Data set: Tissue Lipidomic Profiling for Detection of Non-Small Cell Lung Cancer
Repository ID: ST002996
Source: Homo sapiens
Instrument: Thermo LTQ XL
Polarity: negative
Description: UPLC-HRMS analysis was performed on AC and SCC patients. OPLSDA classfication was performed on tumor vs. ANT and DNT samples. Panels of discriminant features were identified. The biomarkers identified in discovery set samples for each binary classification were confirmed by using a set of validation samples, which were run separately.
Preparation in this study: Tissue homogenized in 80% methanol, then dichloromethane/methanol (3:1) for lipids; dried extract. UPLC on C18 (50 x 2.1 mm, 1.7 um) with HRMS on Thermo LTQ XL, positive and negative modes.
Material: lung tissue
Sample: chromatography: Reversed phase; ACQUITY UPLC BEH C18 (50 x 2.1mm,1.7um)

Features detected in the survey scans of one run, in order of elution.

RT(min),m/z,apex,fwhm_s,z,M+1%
12.16,959.524,3.5e4,20,2,71
12.16,164.034,3.4e4,9,-,-
12.16,199.096,3.0e4,40,-,-
12.18,728.491,3.6e4,11,-,-
12.18,118.039,2.5e4,7,-,-
12.20,1179.780,2.8e5,31,-,-
12.20,872.684,1.2e5,34,-,-
12.20,215.020,6.3e4,157,-,-
12.20,163.025,4.5e4,33,-,-
12.20,181.050,2.7e4,35,-,-
12.22,107.023,5.5e4,79,-,-
12.22,823.604,4.4e4,55,-,-
12.22,790.469,3.9e4,18,-,-
12.22,139.039,2.9e4,50,-,-
12.22,1168.750,2.6e4,8,-,-
12.24,862.655,7.7e4,20,1,67
12.24,622.577,7.4e4,28,-,-
12.24,238.891,6.6e4,121,-,-
12.24,889.673,5.0e4,20,1,52
12.26,136.998,2.2e5,27,-,-
12.26,796.546,1.2e5,26,-,-
12.26,1185.733,8.8e4,28,1,81
12.26,133.039,3.4e4,149,-,-
12.26,172.050,3.0e4,35,-,-
12.26,763.606,2.7e4,17,-,-
12.26,134.046,2.6e4,27,-,-
12.26,572.480,2.5e4,8,-,-
12.27,231.931,3.5e5,99,-,-
12.27,187.941,2.1e5,9,-,-
12.27,844.643,1.5e5,21,1,53
12.27,759.572,6.6e4,25,-,-
12.27,228.015,6.2e4,80,-,-
12.27,224.802,6.2e4,17,-,-
12.27,299.918,6.1e4,12,-,-
12.27,768.594,4.1e4,36,-,-
12.27,231.015,3.6e4,129,-,-
12.30,132.866,2.2e5,71,-,-
12.30,248.960,5.3e4,38,-,-
12.30,894.620,5.2e4,76,-,-
12.30,940.669,3.3e4,22,-,-
12.30,193.086,3.2e4,34,-,-
12.30,728.614,2.8e4,9,-,-
12.30,115.002,2.6e4,8,-,-
12.30,207.050,2.5e4,11,-,-
12.31,1153.765,1.7e5,27,-,-
12.31,204.956,6.0e4,146,-,-
12.31,623.580,3.8e4,24,-,-
12.31,285.207,2.8e4,21,-,-
12.31,243.015,2.8e4,7,-,-
12.31,667.061,2.8e4,32,-,-
12.31,211.097,2.7e4,5,-,-
12.31,460.329,2.6e4,18,-,-
12.31,140.034,2.6e4,12,-,-
12.31,376.085,2.5e4,7,-,-
12.33,896.673,1.0e5,25,-,-
12.33,121.039,5.2e4,147,-,-
12.33,789.967,4.4e4,21,-,-
12.35,147.018,3.5e4,24,-,-
12.35,207.004,3.2e4,17,-,-
12.35,828.485,3.1e4,15,-,-
12.35,221.030,3.0e4,56,-,-
12.35,158.977,2.6e4,47,-,-
12.37,131.070,4.1e4,104,-,-
12.37,160.050,3.7e4,12,-,-
12.37,169.050,3.6e4,55,-,-
12.37,118.039,2.7e4,7,-,-
12.37,149.975,2.6e4,11,-,-
12.39,159.030,8.2e4,124,-,-
12.39,1154.768,7.2e4,21,1,33
12.41,1152.762,2.5e5,28,-,-
12.41,179.055,2.7e4,23,-,-
12.43,215.091,2.7e4,21,-,-
12.43,222.897,2.7e4,37,-,-
12.43,227.128,2.7e4,38,-,-
12.45,758.567,1.1e5,28,-,-
12.45,893.697,3.6e4,21,-,-
12.45,101.023,3.1e4,48,-,-
12.45,708.614,3.1e4,13,-,-
12.45,198.040,2.6e4,11,-,-
12.45,154.049,2.6e4,9,-,-
12.47,145.998,5.8e5,46,-,-
12.47,897.676,6.1e4,30,-,-
12.47,134.034,4.9e4,112,-,-
12.47,674.609,3.4e4,8,-,-
12.47,215.993,3.0e4,46,-,-
12.47,256.954,3.0e4,21,-,-
12.49,959.523,3.6e4,27,1,71
12.49,283.191,3.5e4,114,-,-
12.49,183.003,3.0e4,25,-,-
12.51,133.998,5.6e5,16,-,-
12.51,1184.801,1.4e5,14,-,-
12.51,1151.826,4.5e4,18,-,-
12.51,728.491,3.7e4,13,-,-
12.53,846.668,5.9e4,34,-,-
12.53,218.010,4.8e4,77,-,-
12.53,698.513,4.3e4,22,-,-
12.55,145.998,5.7e5,5,-,-
12.55,797.964,4.9e4,43,2,134
12.55,381.279,3.6e4,52,-,-
12.55,207.975,3.3e4,35,-,-
12.55,899.686,3.2e4,5,-,-
12.57,926.665,2.5e5,70,-,-
12.57,1183.296,2.2e5,21,2,141
12.57,1185.300,5.9e4,18,-,-
12.57,140.034,3.5e4,7,-,-
12.57,127.075,3.0e4,22,-,-
12.57,1152.826,2.6e4,14,-,-
12.59,857.762,1.9e5,27,-,-
12.59,171.065,6.4e4,59,-,-
12.59,800.581,6.4e4,40,1,43
12.59,960.026,5.4e4,21,-,-
12.59,127.002,3.2e4,16,-,-
12.61,803.564,6.4e4,16,-,-
12.61,798.613,5.6e4,20,-,-
12.61,849.647,5.3e4,33,1,61
12.61,763.607,3.2e4,14,-,-
12.61,140.024,3.0e4,47,-,-
12.61,368.267,2.7e4,9,-,-
12.63,145.998,5.7e5,6,-,-
12.63,861.687,2.0e5,23,-,-
12.63,704.559,2.0e5,27,1,32
12.63,214.420,8.2e4,33,-,-
12.63,214.671,4.7e4,31,-,-
12.63,909.645,3.8e4,7,-,-
12.63,895.625,3.5e4,51,-,-
12.63,987.634,3.0e4,16,-,-
12.65,133.998,5.7e5,8,-,-
12.65,797.650,5.3e5,65,1,59
12.65,131.033,6.9e4,76,-,-
12.65,740.523,3.0e4,21,-,-
12.65,197.009,2.9e4,14,-,-
12.67,126.018,3.4e4,32,-,-
12.67,186.997,2.9e4,14,-,-
12.67,936.672,2.8e4,13,-,-
12.69,835.624,1.6e5,58,-,-
12.69,532.924,3.0e4,5,-,-
12.69,170.045,2.5e4,8,-,-
12.70,117.018,5.0e4,56,-,-
12.70,678.528,4.1e4,56,-,-
12.70,176.961,3.3e4,21,-,-
12.70,840.613,3.0e4,8,-,-
12.70,166.014,2.7e4,18,-,-
12.70,167.008,2.5e4,15,-,-
12.72,731.577,3.8e5,36,-,-
12.72,165.018,9.4e4,106,-,-
12.72,177.018,4.0e4,80,-,-
12.72,231.086,2.6e4,5,-,-
12.74,145.998,6.0e5,6,-,-
12.74,1171.793,4.6e4,17,-,-
12.74,971.723,4.3e4,9,-,-
12.74,113.059,3.1e4,22,-,-
12.74,611.544,2.9e4,20,-,-
12.76,708.566,1.8e5,22,1,17
12.76,170.009,5.3e4,42,-,-
12.76,142.049,4.3e4,16,-,-
12.76,189.007,4.0e4,135,-,-
12.76,822.635,3.4e4,9,-,-
12.76,902.705,3.4e4,20,-,-
12.78,132.029,4.8e4,55,-,-
12.78,117.054,3.0e4,15,-,-
12.78,179.070,2.7e4,26,-,-
12.80,231.931,2.2e5,6,-,-
12.80,135.030,1.6e5,191,-,-
12.80,187.941,1.4e5,6,-,-
12.80,249.977,1.2e5,9,-,-
12.80,235.925,7.7e4,10,-,-
12.80,1171.291,6.6e4,18,-,-
12.80,1019.734,4.1e4,14,-,-
12.80,766.573,3.1e4,11,-,-
12.80,153.029,2.6e4,43,-,-
12.84,628.543,3.2e5,34,1,45
12.84,178.976,3.0e5,204,-,-
12.84,861.641,1.5e5,48,-,-
12.84,792.588,5.4e4,19,-,-
12.84,887.654,4.6e4,26,-,-
12.84,677.583,4.3e4,18,-,-
12.84,207.975,3.6e4,12,-,-
12.84,186.030,3.3e4,18,-,-
12.84,118.991,3.0e4,9,-,-
12.84,173.045,2.5e4,23,-,-
12.86,145.998,6.2e5,14,-,-
12.86,592.566,7.6e4,16,-,-
12.86,784.584,3.7e4,8,-,-
12.86,144.065,3.7e4,38,-,-
12.86,159.002,3.2e4,22,-,-
12.86,109.039,3.0e4,14,-,-
12.86,283.191,2.8e4,20,-,-
12.86,115.002,2.6e4,9,-,-
12.88,183.003,2.7e4,14,-,-
12.90,133.998,5.4e5,8,-,-
12.90,142.040,4.6e4,105,-,-
12.90,183.065,4.1e4,24,-,-
12.91,789.624,5.1e4,31,-,-
12.91,173.117,4.4e4,56,-,-
12.91,673.481,3.0e4,7,-,-
12.95,242.175,9.8e4,206,-,-
12.95,732.612,4.0e4,20,-,-
12.95,179.055,2.8e4,16,-,-
12.97,708.596,3.8e5,34,1,27
12.97,236.104,7.8e4,147,-,-
